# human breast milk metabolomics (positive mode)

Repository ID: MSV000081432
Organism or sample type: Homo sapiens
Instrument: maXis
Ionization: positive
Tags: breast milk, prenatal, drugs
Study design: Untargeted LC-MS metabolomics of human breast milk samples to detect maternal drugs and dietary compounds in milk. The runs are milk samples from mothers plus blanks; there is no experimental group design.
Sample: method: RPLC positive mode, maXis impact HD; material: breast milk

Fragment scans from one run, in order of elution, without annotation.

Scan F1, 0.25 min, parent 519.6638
     Ion m/z      rel_int
=========================
     279.040          100
     138.056           68
     261.028           32
     204.087           28
     186.076           24
     168.066           23
     321.050           22
     126.056           14
     177.007           14
     158.997           13
     280.045           10
     189.007           10
     170.996            9
     237.031            8
     219.017            8
     139.058            8
     144.065            7
     191.041            6
     213.006            5
     276.076            5
     201.007            5
     203.024            5
      97.030            5
     262.035            5
     297.050            5
     127.040            5
     110.976            5
     427.077            4

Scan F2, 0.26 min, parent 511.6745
     Ion m/z      rel_int
=========================
     365.105          100
     138.056           84
     204.087           65
     139.058           44
     186.076           36
     245.051           36
     169.033           35
     263.063           32
     161.027           29
     144.068           24
     344.982           24
     191.034           22
      96.045           20
     168.070           20
     217.038           20
     366.106           20
     170.090           18
     305.074           17
     126.055           16
     246.058           16
     264.061           16
     265.074           15
     203.036           15
     323.129           14
      91.036           14
     270.068           14
     138.033           14
     219.051           14

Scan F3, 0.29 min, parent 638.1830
     Ion m/z      rel_int
=========================
     296.066          100
     104.107           32
     236.993           32
     297.070           14
     298.066            7
     148.062            6
     147.075            4
     130.050            4
     238.990            4
     105.110            4
     237.993            3

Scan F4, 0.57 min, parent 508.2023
     Ion m/z      rel_int
=========================
     166.087          100
     120.081           95
     149.060           10
     121.084           10
     279.035            9
     127.042            9
     167.090            9
     103.051            7
     145.050            5
     365.106            4
     150.967            4
     163.062            4
     131.051            3
     288.985            3
     224.006            3
     109.030            3
     347.091            3
     104.059            3
     261.030            3
     237.115            3
     363.115            3
     158.994            3
     188.067            3
     217.993            3
      50.064            3
     146.983            3
     229.981            3
     435.053            3

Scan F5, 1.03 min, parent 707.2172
     Ion m/z      rel_int
=========================
     365.104          100
     366.118           36
     367.111           15
     364.829           14
     517.971           14
     180.038           13
     204.088           12
     556.890           12
     455.848           12
     310.012           11
     414.962           10
     566.979           10
     644.014           10
     290.973           10
     389.012           10
     520.983           10
     618.726           10
     106.862            9
     395.085            9
     442.966            9
     562.948            9
     318.061            9
     471.376            9
     634.870            9
     570.881            9
     515.910            9
     536.916            9
     542.911            9

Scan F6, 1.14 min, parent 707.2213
     Ion m/z      rel_int
=========================
     365.104          100
     366.110           32
     460.969           24
     126.062           19
     606.837           13
     115.037           13
     645.005           13
     416.964           11
     560.847           11
     587.668           11
     169.039           11
     613.811           11
     340.927           11
     615.333           11
      58.075           11
     520.829           10
     602.009           10
     644.011           10
     218.037           10
     515.494           10
     617.866           10
     517.477           10
     237.062           10
     391.104           10
     370.964           10
     521.101           10
     414.982            9
     399.983            9

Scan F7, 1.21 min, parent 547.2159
     Ion m/z      rel_int
=========================
     188.071          100
     146.061           43
     189.072           23
     118.067           17
     250.974           16
      44.945           16
     136.931           16
     145.045           16
      58.954           15
     365.107           14
     283.032           14
     348.934           14
     213.958           13
     308.948           13
     233.980           13
     147.065           13
     302.985           13
     347.050           12
     181.091           12
     184.974           12
     217.084           11
     279.041           11
     349.881           11
     290.898           11
     376.995           11
     205.094           10
     457.011           10
     288.914           10

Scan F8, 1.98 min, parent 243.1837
     Ion m/z      rel_int
=========================
     102.092          100
     123.115           32
      84.082           20
     124.120           19
      81.073           11
     176.934            9
     159.082            8
     239.917            8
     123.010            8
      95.081            8
     170.912            8
     227.192            7
     140.952            7
     110.096            7
     117.935            7
     148.966            7
     128.108            7
     129.105            7
     185.940            7
     105.071            6
      82.073            6
     194.935            6
     103.094            6
     222.041            5
     226.896            5
      85.082            5
      82.032            4
     223.032            4

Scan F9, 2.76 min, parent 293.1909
     Ion m/z      rel_int
=========================
     202.108          100
     102.091           59
     145.050           54
     123.117           31
      84.081           16
     146.053           14
     128.107           13
     228.123           12
     203.111            9
      95.090            9
     124.122            8
      99.047            8
     193.139            8
      81.069            7
     109.099            7
     204.122            6
     194.147            6
     123.936            6
     284.188            5
     101.022            5
     101.048            5
      79.053            5
      85.064            5
      72.945            4
      80.058            4
     184.176            4
     103.094            4
     189.949            4

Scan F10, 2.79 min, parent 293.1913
     Ion m/z      rel_int
=========================
     145.050          100
     102.091           79
     202.107           73
     123.116           66
     101.025           23
      99.042           22
     228.123           16
     204.111           12
     203.109           10
      94.078            8
     128.107            8
     129.107            8
     104.937            7
      57.981            7
     194.946            7
     104.051            7
     165.115            7
     257.966            7
     196.949            7
     135.042            7
     109.099            7
     124.119            7
      93.073            6
      95.083            6
     188.961            6
     284.180            6
     166.136            6
     125.998            6

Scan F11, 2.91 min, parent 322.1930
     Ion m/z      rel_int
=========================
     102.092          100
     260.112           82
     203.055           58
     202.107           51
     123.116           38
      99.044           24
      95.087           22
     145.051           22
     124.119           15
     203.107           15
     159.032           14
      93.071           13
     228.969           12
     275.158           12
     105.088           11
     149.013           11
     116.026           11
     213.032           11
     103.094           11
     132.971           11
      91.036           11
     150.101           11
      96.090           10
     172.956           10
     156.995           10
     194.926           10
     126.056           10
     128.106           10

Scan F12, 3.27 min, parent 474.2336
     Ion m/z      rel_int
=========================
     260.114          100
     203.055           46
     474.235           31
     216.123           25
     123.115           22
     311.081           18
     353.090           17
     156.012           16
     156.077           15
     261.117           15
     286.131           13
     159.032           11
      98.031           11
     220.085           11
     254.104           10
     217.126            9
      99.043            8
     218.024            8
     102.095            8
     108.052            7
     355.089            6
     101.025            6
     367.012            6
     124.044            6
     139.039            6
     159.069            6
     279.047            6
     145.054            6

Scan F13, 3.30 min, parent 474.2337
     Ion m/z      rel_int
=========================
     260.113          100
     203.055           74
     156.080           67
     123.117           36
     474.231           25
     218.028           23
     353.088           21
     272.150           20
     112.092           17
      81.069           16
     261.108           16
     124.037           16
     102.094           16
     128.113           15
     244.107           15
     374.860           15
     202.011           15
     398.455           15
     115.042           14
     342.183           14
     356.945           14
     204.053           14
     310.919           14
     158.974           14
     275.934           14
     137.052           13
     311.086           13
     338.891           13

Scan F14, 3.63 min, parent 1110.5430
     Ion m/z      rel_int
=========================
     286.176          100
     183.149           18
     211.146           18
     189.126           15
     287.175           13
     310.211            9
     120.083            9
     184.149            8
     288.179            8
     385.248            7
     219.114            7
     259.092            7
     204.086            6
      86.097            6
     129.104            6
      87.943            6
     667.330            6
     800.862            6
     169.072            5
     121.088            5
     711.368            5
     588.281            5
     749.378            5
     973.709            5
     774.701            5
     494.244            5
     955.422            5
    1009.482            5

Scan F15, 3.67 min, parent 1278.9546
     Ion m/z      rel_int
=========================
    1278.957          100
     204.087           28
     858.403           24
     366.137           24
    1150.545           20
     136.081           20
    1068.591           19
     995.148           19
    1020.494           18
     186.076           17
    1183.565           17
    1137.159           17
     139.058           17
     212.079           17
     445.254           17
     205.085           17
     134.998           16
     858.894           16
     516.298           16
     136.053           16
    1268.272           16
     367.138           16
    1160.308           16
     686.798           15
    1025.402           15
     859.392           15
    1159.913           15
    1174.885           15

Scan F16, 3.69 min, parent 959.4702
     Ion m/z      rel_int
=========================
     286.176          100
     183.150           37
     211.145           26
     287.179           15
     189.126           11
     858.398            6
      86.099            5
     858.904            5
     184.151            5
     729.364            4
     212.147            4
     143.117            3
     286.236            3
     787.875            3
     385.243            3
     189.089            3
     706.256            3
     197.129            3
     930.940            3
     288.185            3
     187.143            2
     859.402            2
     171.083            2
     596.354            2
     902.423            2
     664.314            2
     386.249            2
     875.904            2

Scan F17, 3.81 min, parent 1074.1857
     Ion m/z      rel_int
=========================
     286.178          100
     183.148           41
     287.181           24
     211.145           23
     133.061           10
     385.244           10
     244.094            9
     212.144            8
     122.988            7
     401.241            7
     383.235            7
     245.089            6
     498.398            6
     197.129            5
     616.276            5
     979.443            5
     109.850            5
     189.121            5
     903.092            5
     125.073            5
     578.253            5
      84.104            5
     889.849            5
     365.217            5
     756.338            5
     764.847            5
     932.400            5
     644.841            5

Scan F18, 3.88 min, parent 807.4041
     Ion m/z      rel_int
=========================
     286.177          100
     183.149           44
     211.146           44
     159.111           33
     287.178           26
     189.125           17
     288.176           16
     187.109           13
     114.094           12
     347.121           11
     386.251           11
     454.177           10
     484.167           10
     370.127            9
     790.832            9
     434.750            9
     100.954            8
     359.160            8
     609.627            8
     756.376            8
     799.849            8
     389.153            8
     803.874            8
     341.136            8
     155.086            7
     160.109            7
     371.251            7
     743.876            7

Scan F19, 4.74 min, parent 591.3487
     Ion m/z      rel_int
=========================
     278.190          100
     279.193           22
     233.133           17
     234.136            5
     117.070            5
     105.071            4
     280.201            3
     191.087            3
     179.085            3

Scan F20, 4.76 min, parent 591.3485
     Ion m/z      rel_int
=========================
     278.191          100
     279.192           23
     233.133           19
     234.138            7
      91.056            6
     411.939            6
     129.071            5
     450.870            5
     267.123            5
     351.948            5
     192.920            5
     280.843            5
     347.962            5
     443.201            4
     155.085            4
     371.956            4
     245.145            4
      91.937            4
     117.071            4
     218.116            4
      45.978            4
     179.079            4
     382.951            4
     397.911            4
     293.154            4
     149.007            4
     253.921            4
     176.926            4

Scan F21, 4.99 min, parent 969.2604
     Ion m/z      rel_int
=========================
     226.119          100
     183.149           59
     211.143           33
     227.119           31
     197.125           25
     115.086           24
     159.092           24
     511.288           22
     760.477           22
     788.407           20
      86.095           20
     328.166           20
     635.391           19
     455.267           19
     209.086           18
     339.196           18
     436.253           18
     217.130           18
     280.168           18
     239.083           17
     324.231           17
     644.296           17
     339.234           16
     533.299           16
     265.132           16
     512.289           16
     144.069           15
     183.114           15

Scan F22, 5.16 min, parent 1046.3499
     Ion m/z      rel_int
=========================
     226.119          100
     183.150           42
     323.171           28
     340.160           27
     120.080           23
     624.369           22
     198.126           22
     257.129           21
     410.240           21
     217.132           19
     136.075           19
     268.165           19
     243.142           18
     453.244           18
     245.129           18
     578.287           18
     115.087           17
     227.162           17
     261.124           16
     327.164           16
     473.237           16
     511.285           15
     408.260           15
     367.243           15
     917.448           14
     309.160           14
     507.217           14
     211.144           14

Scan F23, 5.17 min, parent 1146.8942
     Ion m/z      rel_int
=========================
     226.120          100
     436.259           73
     211.145           72
     323.171           53
     197.131           49
     183.152           49
     169.136           42
     227.118           41
     115.087           35
     624.366           35
     456.280           35
     566.328           35
     198.124           32
     146.093           31
     552.311           30
     325.240           30
    1144.643           30
    1143.653           29
     507.227           29
     280.167           28
     448.230           27
     169.099           27
     203.123           27
     339.205           27
    1059.610           27
     110.070           26
     410.235           25
     889.547           25

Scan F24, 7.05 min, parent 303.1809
     Ion m/z      rel_int
=========================
     171.014          100
     153.004           89
     137.009           75
     121.013           58
     155.019           39
     203.097           16
     221.102           14
     156.999           14
     173.008           14
     154.003           13
     303.180           13
     136.857           11
     104.985           10
     123.005           10
     219.085           10
     139.022            9
     113.063            9
     209.954            9
     177.000            9
     118.071            8
     212.963            8
     237.097            8
     165.006            8
     189.030            8
     244.126            8
     140.021            8
     120.002            8
     220.100            8

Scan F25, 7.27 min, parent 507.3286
     Ion m/z      rel_int
=========================
     507.328          100
     155.072           17
     323.104            9
     135.014            8
     389.168            8
     200.106            7
     367.306            7
     444.939            7
     121.062            7
     172.098            7
     233.151            7
     136.088            7
     343.191            6
     127.040            6
     358.975            6
     367.335            6
     189.051            6
     209.079            6
     249.205            6
     459.271            6
     295.968            6
     368.193            6
     232.093            6
     295.145            6
     433.913            6
     159.079            6
     355.215            6
     247.172            6

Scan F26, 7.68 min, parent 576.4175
     Ion m/z      rel_int
=========================
     576.417          100
     317.218           25
     204.048           25
     412.439           24
     148.821           23
     451.851           22
     498.772           22
     165.097           21
     242.909           21
     147.087           20
     240.088           20
     403.134           19
     548.982           19
     294.855           19
     301.151           19
     512.385           19
     349.034           19
     492.796           19
     164.990           18
     465.199           18
     304.895           18
     374.831           18
     382.834           18
     434.100           18
     207.137           17
     279.160           16
     359.201           16
     361.046           16

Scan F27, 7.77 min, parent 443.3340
     Ion m/z      rel_int
=========================
     443.334          100
     149.943            4
     244.909            4
     122.077            4
     338.940            4
     279.229            4
      87.046            3
     343.792            3
     435.717            3
     172.095            3
     119.087            3
     192.922            3
     340.868            3
     297.993            3
     381.878            3
     276.896            3
     106.948            3
     121.099            3
     331.827            3
     347.062            3
     361.893            3
     441.366            3
     341.261            3
     421.209            3
     176.968            3
     156.901            3
     192.961            3
     193.083            3

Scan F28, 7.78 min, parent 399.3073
     Ion m/z      rel_int
=========================
     399.308          100
     172.974            5
     217.105            4
     397.249            4
     342.208            4
     118.974            4
     166.023            4
     132.987            4
     251.047            4
     242.931            4
     334.807            4
     327.374            4
     142.979            4
     210.943            3
     295.049            3
     116.972            3
     133.977            3
     338.249            3
     341.211            3
     265.935            3
     363.161            3
     115.964            3
     195.082            3
     282.140            3
     357.245            3
     156.951            3
     134.108            3
     162.916            3

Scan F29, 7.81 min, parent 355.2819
     Ion m/z      rel_int
=========================
     355.279          100
     184.080           16
     257.147           13
     279.236           11
     149.087           11
     188.115           11
     230.144           11
     113.080           11
     114.088           10
     251.208           10
     105.069           10
     299.178           10
     309.222           10
     151.111           10
     144.992            9
     321.171            9
      90.975            9
     184.953            9
     294.998            9
     337.201            9
     313.152            9
     109.064            8
     285.183            8
     148.089            8
     210.054            8
     156.975            7
     116.955            7
     178.981            7

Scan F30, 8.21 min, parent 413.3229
     Ion m/z      rel_int
=========================
     413.324          100
     159.094           11
     315.270           11
      87.044           10
     166.095           10
     125.002           10
     100.960           10
     257.038           10
     199.033           10
     275.951           10
     123.081            9
     155.103            9
     184.888            9
     410.475            9
     157.008            9
     244.079            9
     145.107            9
     329.207            9
     325.209            9
     411.261            9
     411.466            8
     138.087            8
     277.147            8
     351.248            8
     361.027            8
     264.269            8
     411.301            8
     361.088            8

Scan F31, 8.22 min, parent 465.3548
     Ion m/z      rel_int
=========================
     465.354          100
     353.226           18
     109.109           14
     225.043           12
     416.952           11
     239.147           11
      82.943           10
     172.110           10
     240.083           10
     189.007            9
     199.027            9
     162.079            9
     171.118            9
     403.270            9
     119.050            9
     148.981            9
     285.156            8
     416.291            8
     205.114            8
     237.108            8
     171.141            7
     205.139            7
     230.892            7
     232.123            7
     406.209            7
     445.283            7
     344.887            7
     167.083            7

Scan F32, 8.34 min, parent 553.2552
     Ion m/z      rel_int
=========================
     553.255          100
      89.059           13
     133.085           12
     172.102           10
     238.153            9
     418.846            9
      81.069            9
     419.179            9
     392.982            9
     278.894            8
     365.091            8
     184.898            8
     417.810            8
     239.145            8
     244.927            8
     233.085            7
     393.191            7
     173.008            7
     285.105            7
     495.823            7
     218.939            7
     345.190            7
     148.987            7
     154.967            7
     158.083            7
     337.110            7
     182.896            7
     261.883            7

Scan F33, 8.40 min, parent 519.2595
     Ion m/z      rel_int
=========================
     519.260          100
     363.171           15
     365.114           12
     516.346           12
     325.219            9
     196.127            9
     177.114            9
     111.038            9
     254.907            9
     363.225            9
     420.229            9
     362.070            8
     183.113            8
     200.767            8
     281.893            8
     322.844            8
     278.818            8
     386.972            8
      97.026            7
     250.921            7
     383.208            7
     200.990            7
     280.849            7
     424.790            7
     349.031            7
     172.096            7
     267.045            7
     215.039            7

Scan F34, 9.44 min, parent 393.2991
     Ion m/z      rel_int
=========================
     149.025          100
     184.894           14
     150.026           13
     150.045           11
     393.299            7
     167.035            7
     129.092            5
     259.131            5
      80.959            5
     185.137            5
      86.091            5
     158.114            5
     178.990            5
     391.228            5
     179.070            5
     277.891            5
      90.975            5
     168.015            5
      87.043            5
     185.887            5
     254.102            4
     391.287            4
     158.081            4
     187.030            4
     141.023            4
     239.124            4
     377.349            4
     125.096            4

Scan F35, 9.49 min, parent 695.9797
     Ion m/z      rel_int
=========================
     203.130          100
      87.046           96
     226.955           79
     233.177           73
      88.048           58
     284.816           52
     446.773           52
     240.082           50
     675.432           50
     115.078           49
     148.999           48
     190.905           48
     309.273           47
      79.076           46
      88.979           45
     177.118           44
     307.932           44
     675.463           43
     380.318           42
     426.788           42
     646.453           42
     591.379           41
     289.919           40
     191.909           39
     514.719           39
     515.414           39
     536.824           39
     382.781           38

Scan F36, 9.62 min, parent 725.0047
     Ion m/z      rel_int
=========================
      87.046          100
     200.126           77
     203.132           74
     157.130           57
     117.093           56
     233.174           51
     704.475           43
     261.172           42
     533.350           42
     721.471           40
     115.077           37
     224.174           36
     365.110           34
     152.974           33
     705.144           33
     158.126           32
     254.150           32
     515.325           32
     283.061           32
     291.219           32
     705.482           32
     107.974           31
     319.226           31
     468.348           31
     617.250           31
     631.016           31
     255.163           31
     497.352           31

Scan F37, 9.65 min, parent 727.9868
     Ion m/z      rel_int
=========================
     727.987          100
     184.078           31
     203.129           22
     365.114           20
      87.046           19
     515.324           17
     573.370           17
     704.986           17
     475.298           14
     200.121           13
     704.485           13
     254.152           12
     319.215           12
     389.259           12
     431.074           12
     417.254           12
     307.228           12
     492.943           11
     279.278           11
     681.463           11
     183.058           11
     705.479           10
     182.907           10
     407.160           10
     430.089           10
     174.965           10
     577.863           10
     205.198           10

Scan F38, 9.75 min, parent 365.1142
     Ion m/z      rel_int
=========================
     365.114          100
     158.964           15
     363.335           10
      80.951           10
     173.114           10
      95.088           10
     184.896            9
     317.214            9
     156.019            9
     179.227            9
     165.142            8
     205.127            8
     149.132            8
     161.025            8
     203.059            7
     291.274            7
     181.009            7
     327.242            7
     348.130            7
     185.044            7
     185.893            7
     263.283            7
     305.095            7
     343.354            7
     180.064            7
     163.001            6
      90.980            6
     140.912            6

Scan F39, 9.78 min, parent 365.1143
     Ion m/z      rel_int
=========================
     365.112          100
     184.894           14
     226.954           12
     327.239           11
      97.103            9
      95.089            9
     193.131            8
     163.001            8
     357.411            7
     185.895            7
     327.144            7
     158.087            7
     182.910            7
     218.074            7
      90.978            7
     113.059            7
     323.205            7
     121.104            6
     158.980            6
     363.218            6
     217.051            6
     126.123            6
     182.046            6
     322.198            6
     331.122            6
     341.221            6
     104.112            6
     134.104            6

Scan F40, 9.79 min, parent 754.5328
     Ion m/z      rel_int
=========================
      87.047          100
     203.134           70
     399.264           50
     475.290           39
     707.472           38
     184.080           37
     592.390           37
     365.124           36
     734.493           35
     534.797           35
     330.290           34
     234.035           33
     200.128           32
     262.176           31
     515.339           31
     733.997           30
     158.092           30
     278.943           30
     429.290           30
     392.864           29
     233.183           29
     276.938           29
     115.077           28
     158.132           28
     243.130           28
     258.167           27
     748.873           27
     175.139           27

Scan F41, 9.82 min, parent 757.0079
     Ion m/z      rel_int
=========================
     757.011          100
     184.077           62
     365.112           30
      87.047           27
     755.473           19
     200.130           18
     226.957           18
     734.019           17
     269.229           16
     649.415           14
     273.213           14
      88.051           13
     417.256           12
     585.448           12
     203.131           12
     366.120           12
     109.014           11
     533.347           11
     227.965           11
     176.143           11
     171.127           10
     185.078           10
     313.195           10
     377.019           10
     133.091           10
     207.028           10
     373.246           10
     247.097           10

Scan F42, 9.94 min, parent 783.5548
     Ion m/z      rel_int
=========================
      87.046          100
     203.132           77
     365.108           40
     145.090           36
     417.256           35
     341.201           33
     175.137           33
     783.564           33
     765.523           32
     184.078           32
     763.040           32
     226.953           31
     157.116           30
     475.300           28
     632.413           24
     284.816           23
     463.308           23
      99.079           23
     163.003           22
     649.426           22
     117.091           21
     146.099           21
     171.101           21
     763.096           21
     395.272           21
     415.241           21
     229.149           21
     366.109           21

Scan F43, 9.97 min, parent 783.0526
     Ion m/z      rel_int
=========================
      87.046          100
     117.092           74
     261.171           45
     203.132           40
     762.530           38
     145.091           32
     591.378           31
     533.353           31
     707.468           29
     184.078           29
     233.180           29
     175.135           26
     284.820           26
     475.293           24
      88.051           24
     204.129           23
     226.961           23
     216.929           22
     359.220           21
     763.525           21
     229.137           20
     345.239           20
     255.167           20
     148.992           20
     465.022           19
     146.118           19
     270.977           19
     395.039           19

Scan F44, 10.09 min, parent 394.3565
     Ion m/z      rel_int
=========================
     394.357          100
     134.100           23
     322.262            5
     323.267            5
     135.103            4
     324.272            2
     158.967            1
     107.967            1
      90.979            1
     355.255            1
     252.181            1
     226.956            1
     325.275            1
     253.178            1
     291.778            1
      95.088            1
     184.893            1
     261.899            1
     148.967            1
     201.051            1
     323.112            1
     338.013            1
     392.188            1
     392.799            1
     119.009            1
     148.116            1
     227.108            1
     372.844            1

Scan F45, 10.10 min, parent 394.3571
     Ion m/z      rel_int
=========================
     394.357          100
     134.101           29
     322.263            6
     323.266            5
     135.103            4
     158.966            3
     184.897            3
     106.066            2
     113.099            2
     347.230            2
     158.083            2
      90.977            2
     355.258            2
     324.273            1
     285.107            1
     347.256            1
     125.028            1
     328.124            1
     150.071            1
     355.374            1
     369.276            1
     177.020            1
      77.038            1
     227.924            1
     187.156            1
     353.193            1
     242.058            1
     392.309            1

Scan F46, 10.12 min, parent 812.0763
     Ion m/z      rel_int
=========================
      87.046          100
     203.134           84
     319.223           46
     233.178           38
     359.217           38
     117.097           38
     792.047           34
     115.080           32
     261.178           31
     533.342           29
     200.123           29
     399.249           26
     226.960           25
     457.293           25
     157.125           23
     175.137           23
     650.432           22
     647.404           22
     341.200           21
     591.403           19
     302.841           19
     208.005           18
     648.346           18
     791.567           18
     287.701           18
      86.978           18
     313.176           17
     436.205           17

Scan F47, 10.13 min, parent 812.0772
     Ion m/z      rel_int
=========================
      87.047          100
     117.094           62
     203.132           51
     145.092           47
     233.177           44
     417.254           38
     533.338           36
     791.550           35
     200.135           30
     175.142           29
     261.177           29
     457.289           27
     534.346           26
     216.929           25
     359.217           24
     117.988           23
     218.924           23
     765.518           22
     809.535           22
     115.078           22
     177.013           21
     792.066           21
     258.165           21
     226.958           20
     406.837           20
     287.185           19
     631.429           19
     763.498           18

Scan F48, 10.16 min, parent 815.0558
     Ion m/z      rel_int
=========================
     815.055          100
     200.128           26
      87.045           21
     261.185           17
     475.307           16
     203.138           14
      59.056           14
     117.089           13
     341.206           13
     267.130           12
     811.919           12
     591.392           12
     707.478           12
     193.090           12
     229.150           12
     344.874           12
     177.018           12
     415.224           12
     484.408           12
     301.915           11
     320.873           11
     650.421           11
     792.058           11
     360.206           11
     533.346           11
     515.328           11
     765.004           11
     795.049           11

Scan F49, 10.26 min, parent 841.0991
     Ion m/z      rel_int
=========================
      87.047          100
     203.133           58
     117.093           51
     229.149           44
     359.211           33
      97.070           32
     233.183           31
     476.309           31
     647.410           28
      99.087           28
     446.424           28
     533.337           27
     173.104           26
     157.135           26
     349.273           26
     117.001           25
     395.187           25
     113.066           25
     836.608           25
     466.907           25
     115.079           24
     139.073           24
     412.273           24
     825.594           24
     177.119           23
     649.405           23
     697.223           23
     707.487           23

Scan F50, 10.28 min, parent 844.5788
     Ion m/z      rel_int
=========================
     203.133          100
      87.047           90
     844.576           90
     200.127           40
     475.305           28
     287.189           27
     515.326           27
     157.131           26
      88.981           25
     319.219           24
     299.152           24
     357.216           23
     480.300           23
     823.555           23
     284.963           22
     117.094           22
     591.392           22
     140.967           22
     399.264           22
     763.669           21
     515.563           21
     261.189           21
     504.385           21
     204.130           20
     162.087           20
     302.220           20
     429.305           20
     842.264           20

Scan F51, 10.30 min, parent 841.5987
     Ion m/z      rel_int
=========================
     200.128          100
     341.204           64
     145.091           62
      87.047           56
     417.252           52
     319.218           48
     157.127           45
     115.077           44
     261.173           43
     262.182           38
     203.134           36
     226.958           35
     204.090           33
     475.303           33
     399.247           31
     651.404           31
     708.479           31
     185.125           29
     255.161           29
     433.999           28
     821.043           28
     229.143           27
     763.505           27
      99.082           27
     117.097           27
     258.187           26
     259.169           26
     766.520           26
